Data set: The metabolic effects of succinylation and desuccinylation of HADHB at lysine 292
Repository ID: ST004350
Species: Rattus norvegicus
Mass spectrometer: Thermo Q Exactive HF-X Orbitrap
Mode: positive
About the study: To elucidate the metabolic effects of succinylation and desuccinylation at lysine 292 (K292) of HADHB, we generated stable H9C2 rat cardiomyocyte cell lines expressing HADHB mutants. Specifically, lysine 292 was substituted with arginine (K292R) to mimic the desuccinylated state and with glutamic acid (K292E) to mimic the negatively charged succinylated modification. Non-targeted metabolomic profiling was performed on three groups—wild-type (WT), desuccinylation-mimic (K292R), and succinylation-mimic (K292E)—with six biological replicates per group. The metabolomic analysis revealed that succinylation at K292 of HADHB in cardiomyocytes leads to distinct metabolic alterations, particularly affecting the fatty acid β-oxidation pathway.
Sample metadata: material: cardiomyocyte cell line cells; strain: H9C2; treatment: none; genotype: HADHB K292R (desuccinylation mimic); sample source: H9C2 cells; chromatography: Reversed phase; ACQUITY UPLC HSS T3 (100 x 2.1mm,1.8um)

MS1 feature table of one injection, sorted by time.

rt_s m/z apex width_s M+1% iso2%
54 494.742 2.3e6 11 - -
54 578.627 1.8e6 6 - -
54 574.680 1.6e6 10 - -
54 906.438 1.3e6 4 - -
54 171.063 1.2e6 6 - -
54 573.949 1.1e6 5 - -
54 301.162 1.1e6 4 - -
54 604.570 5.5e6 5 - -
54 350.986 4.0e6 11 - -
54 784.434 3.5e6 3 - -
54 668.517 2.7e6 4 - -
54 544.620 2.4e6 3 - -
54 844.438 2.4e6 4 - -
54 862.422 2.1e6 4 - -
54 620.543 2.0e6 3 - -
54 596.662 2.0e6 4 - -
54 541.117 1.9e6 7 - -
54 924.396 1.6e6 4 - -
54 722.487 1.6e6 4 - -
54 309.204 1.4e6 12 - -
54 608.612 1.4e6 4 - -
54 199.094 1.3e6 8 - -
55 201.089 2.2e6 21 - -
55 237.147 1.9e6 10 - -
55 778.451 1.5e6 4 - -
55 313.236 1.5e6 8 - -
56 330.073 6.1e6 5 - -
56 156.077 5.5e6 7 - -
56 165.051 5.4e6 8 - -
56 80.946 3.5e6 3 - -
56 162.113 2.7e6 5 - -
56 189.135 2.6e6 7 - -
56 142.048 1.8e6 8 - -
56 401.821 1.4e6 5 - -
56 238.045 1.2e6 3 - -
57 154.991 8.0e6 3 - -
57 82.538 7.1e6 4 - -
57 89.507 6.6e6 3 - -
57 262.091 5.8e6 4 - -
57 123.041 5.5e6 5 - -
